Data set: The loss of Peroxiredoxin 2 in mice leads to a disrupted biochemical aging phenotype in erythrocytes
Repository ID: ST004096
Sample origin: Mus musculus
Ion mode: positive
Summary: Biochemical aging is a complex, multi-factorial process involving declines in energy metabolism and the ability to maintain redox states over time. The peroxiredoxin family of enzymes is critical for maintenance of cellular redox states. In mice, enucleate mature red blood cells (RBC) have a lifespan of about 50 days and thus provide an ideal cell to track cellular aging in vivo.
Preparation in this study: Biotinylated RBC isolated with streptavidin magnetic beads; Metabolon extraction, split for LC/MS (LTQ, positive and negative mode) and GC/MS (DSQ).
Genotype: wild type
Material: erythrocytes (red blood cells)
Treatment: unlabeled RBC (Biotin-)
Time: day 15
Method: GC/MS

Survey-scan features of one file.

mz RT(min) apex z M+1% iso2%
206.0 6.54 6.2e4 - - -
72.2 6.55 2.2e5 - - -
125.2 6.55 1.3e5 1 17 -
146.2 6.55 9.9e4 - - -
191.1 6.55 7.9e4 - - -
193.2 6.55 6.5e4 - - -
74.1 6.55 1.5e5 - - -
149.1 6.55 1.0e5 - - -
281.3 6.57 6.4e4 - - -
209.2 6.58 8.9e4 - - -
410.3 6.59 6.7e4 - - -
281.0 6.59 1.4e5 - - -
59.0 6.59 6.2e4 - - -
260.2 6.61 6.0e4 - - -
193.2 6.61 7.9e4 - - -
74.6 6.62 1.7e5 - - -
133.1 6.64 8.7e4 - - -
205.9 6.64 6.1e4 - - -
281.1 6.65 1.6e5 - - -
120.0 6.65 8.4e4 - - -
466.0 6.65 1.1e5 - - -
282.1 6.65 7.5e4 - - -
467.0 6.65 7.2e4 1 26 -
205.1 6.65 7.8e4 - - -
149.0 6.66 8.2e4 - - -
191.0 6.66 8.8e4 - - -
93.3 6.66 6.2e4 - - -
148.4 6.67 6.9e4 - - -
65.9 6.67 6.7e4 - - -
73.2 6.68 2.9e5 - - -
208.1 6.68 1.3e5 - - -
96.2 6.68 7.4e4 - - -
192.2 6.69 6.9e4 - - -
76.6 6.70 6.4e4 - - -
96.1 6.72 8.4e4 - - -
188.2 6.74 7.7e4 - - -
146.3 6.75 8.0e4 - - -
210.1 6.75 1.1e5 - - -
59.2 6.75 9.7e4 - - -
115.9 6.75 6.3e4 - - -
77.0 6.75 2.5e5 - - -
206.3 6.75 2.1e5 - - -
410.3 6.75 1.8e5 1 40 28
225.2 6.75 1.7e5 - - -
186.1 6.75 1.1e5 1 21 -
282.1 6.75 1.0e5 - - -
249.1 6.75 1.0e5 - - -
322.1 6.75 8.2e4 - - -
149.1 6.75 7.9e4 - - -
265.1 6.75 7.9e4 - - -
204.0 6.75 7.1e4 - - -
189.3 6.75 6.8e4 - - -
285.1 6.75 6.7e4 - - -
130.8 6.75 6.5e4 - - -
119.1 6.75 6.4e4 - - -
202.8 6.75 6.1e4 - - -
221.2 6.76 1.3e5 - - -
71.3 6.76 1.1e5 - - -
283.2 6.76 1.1e5 - - -
210.4 6.76 9.0e4 - - -
229.2 6.76 8.5e4 - - -
234.2 6.76 6.6e4 - - -
70.1 6.76 1.0e5 - - -
151.2 6.76 9.6e4 - - -
295.7 6.77 8.4e4 - - -
133.1 6.77 7.9e4 - - -
205.8 6.77 2.1e5 - - -
191.1 6.77 2.1e5 - - -
298.2 6.77 1.6e5 - - -
306.3 6.77 9.1e4 - - -
297.3 6.77 9.0e4 - - -
100.4 6.77 8.1e4 - - -
168.1 6.78 2.2e5 - - -
100.0 6.78 1.3e5 - - -
193.2 6.78 9.6e4 - - -
211.1 6.78 9.1e4 - - -
249.0 6.78 6.0e4 - - -
144.3 6.78 1.0e5 - - -
131.1 6.78 8.9e4 - - -
186.5 6.78 6.7e4 - - -
116.3 6.78 6.0e4 - - -
186.3 6.79 1.4e5 - - -
96.4 6.80 6.1e4 - - -
66.0 6.82 7.7e4 - - -
86.1 6.82 1.8e5 - - -
96.2 6.83 6.4e4 - - -
221.2 6.83 6.0e4 - - -
206.6 6.84 1.2e5 - - -
192.2 6.86 8.5e4 - - -
192.9 6.86 6.1e4 - - -
282.2 6.87 6.0e4 - - -
221.2 6.87 1.1e5 1 24 -
96.0 6.89 6.2e4 - - -
68.7 6.89 6.0e4 - - -
116.1 6.91 1.9e5 - - -
133.1 6.91 1.7e5 - - -
203.2 6.91 2.4e5 - - -
278.2 6.91 2.2e5 - - -
59.1 6.91 1.9e5 - - -
216.4 6.91 1.6e5 - - -
148.0 6.91 1.5e5 - - -
146.1 6.91 1.3e5 - - -
189.0 6.91 1.2e5 - - -
306.3 6.91 1.0e5 - - -
200.3 6.91 1.0e5 - - -
201.5 6.91 1.0e5 - - -
131.1 6.91 9.9e4 - - -
117.1 6.91 9.0e4 - - -
132.1 6.91 9.0e4 - - -
202.5 6.91 8.6e4 - - -
101.1 6.91 7.3e4 - - -
216.0 6.91 7.0e4 - - -
221.2 6.91 6.9e4 - - -
86.1 6.91 6.6e4 - - -
89.0 6.91 6.2e4 - - -
113.9 6.91 6.0e4 - - -
189.3 6.92 1.1e5 - - -
115.2 6.92 1.0e5 - - -
191.1 6.92 9.0e4 - - -
56.1 6.92 6.6e4 - - -
158.0 6.92 6.1e4 - - -
240.4 6.92 2.7e5 - - -
255.2 6.92 2.6e5 - - -
113.0 6.92 2.6e5 - - -
239.7 6.92 1.2e5 - - -
182.1 6.92 1.0e5 - - -
238.8 6.92 9.8e4 - - -
66.1 6.92 8.2e4 - - -
55.0 6.92 7.7e4 - - -
58.1 6.92 7.6e4 - - -
57.1 6.92 7.1e4 - - -
208.1 6.93 1.5e5 - - -
70.1 6.94 6.1e4 - - -
72.2 6.95 1.5e5 - - -
221.2 6.96 1.7e5 - - -
198.2 6.96 6.3e4 - - -
188.1 6.97 6.5e4 - - -
299.1 6.97 6.2e4 - - -
146.2 6.98 7.1e4 - - -
281.2 6.98 8.8e4 - - -
192.3 6.99 7.6e4 - - -
120.2 6.99 6.0e4 - - -
209.1 7.01 9.3e4 - - -
131.0 7.04 8.0e4 - - -
126.2 7.04 2.3e5 1 6 -
172.2 7.04 1.7e5 - - -
58.2 7.04 1.2e5 - - -
76.1 7.04 1.1e5 - - -
115.0 7.04 7.7e4 - - -
130.2 7.04 6.2e4 - - -
69.1 7.04 1.2e5 - - -
98.1 7.04 1.1e5 - - -
117.2 7.04 1.1e5 - - -
100.2 7.04 8.4e4 - - -
209.1 7.06 8.3e4 - - -
59.1 7.06 7.9e4 - - -
170.3 7.06 6.5e4 - - -
148.5 7.06 6.2e4 - - -
281.2 7.08 1.3e5 - - -
155.1 7.08 8.0e4 - - -
55.2 7.08 6.8e4 - - -
296.3 7.10 9.6e4 1 25 -
77.7 7.10 6.9e4 - - -
77.0 7.10 1.9e5 - - -
111.2 7.10 1.8e5 - - -
56.1 7.10 1.6e5 - - -
68.3 7.10 7.2e4 - - -
82.2 7.10 6.6e4 - - -
193.1 7.10 6.4e4 - - -
290.4 7.11 7.5e4 - - -
291.2 7.11 1.8e5 - - -
148.2 7.11 1.6e5 - - -
133.1 7.11 1.2e5 - - -
101.1 7.11 1.2e5 - - -
76.1 7.11 1.0e5 - - -
100.1 7.11 7.9e4 - - -
202.3 7.11 7.0e4 - - -
59.1 7.11 6.5e4 - - -
292.2 7.11 1.3e5 - - -
131.0 7.11 9.0e4 - - -
217.3 7.11 8.0e4 - - -
57.1 7.11 7.9e4 - - -
149.1 7.11 7.8e4 - - -
85.2 7.11 6.1e4 - - -
220.9 7.12 9.1e4 - - -
58.2 7.13 1.2e5 - - -
206.4 7.13 7.1e4 - - -
75.3 7.15 1.4e5 - - -
191.1 7.16 8.6e4 - - -
74.0 7.18 9.6e4 - - -
223.1 7.18 6.5e4 - - -
311.2 7.18 6.1e4 - - -
206.3 7.19 7.9e4 - - -
86.2 7.20 8.2e4 - - -
66.0 7.20 6.2e4 - - -
133.0 7.21 7.4e4 - - -
145.1 7.21 6.2e4 - - -
192.2 7.22 7.0e4 - - -
267.1 7.24 9.1e4 - - -
56.1 7.25 6.3e4 - - -
